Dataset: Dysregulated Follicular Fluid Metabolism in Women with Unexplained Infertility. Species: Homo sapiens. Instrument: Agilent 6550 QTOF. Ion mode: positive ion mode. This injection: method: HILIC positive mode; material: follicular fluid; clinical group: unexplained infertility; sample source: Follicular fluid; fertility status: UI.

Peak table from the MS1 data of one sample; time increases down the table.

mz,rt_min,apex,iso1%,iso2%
312.2002,0.33,1.6e3,-,-
339.1961,0.48,2.2e3,-,-
508.2744,0.56,1.7e3,-,-
382.2977,0.56,1.6e3,-,-
304.0800,0.56,1.5e3,-,-
510.2537,0.62,1.5e3,-,-
276.1051,0.70,4.9e3,-,-
243.1398,0.70,2.3e3,-,-
703.5117,0.70,1.8e3,-,-
276.0867,0.76,3.6e3,-,-
319.1651,0.76,1.7e3,-,-
401.1816,0.76,1.6e3,-,-
340.1922,0.76,1.6e3,-,-
426.2050,0.85,1.5e3,-,-
834.7476,0.99,6.3e3,-,-
571.4234,1.03,7.1e3,-,-
205.0843,1.03,6.4e3,-,-
703.5032,1.03,6.2e3,-,-
284.2922,1.03,5.9e3,-,-
593.4361,1.03,5.6e3,-,-
527.3961,1.03,5.1e3,-,-
776.5659,1.03,4.3e3,-,-
133.0990,1.12,5.4e3,-,-
825.6458,1.25,4.7e3,-,-
852.6725,1.25,4.2e3,-,-
553.5043,1.33,3.6e3,-,-
195.1208,1.37,7.2e3,-,-
825.5525,1.37,5.6e3,63,-
443.2288,1.37,4.0e3,-,-
283.1725,1.37,3.9e3,-,-
239.1467,1.37,3.8e3,-,-
890.8075,1.37,3.7e3,-,-
327.1992,1.37,3.6e3,-,-
864.7915,1.37,3.4e3,-,-
928.8206,1.37,3.3e3,-,-
106.0851,1.37,3.0e3,-,-
302.1932,1.37,2.7e3,-,-
100.0747,1.37,2.3e3,-,-
313.2705,1.37,2.2e3,-,-
383.3207,1.37,2.2e3,-,-
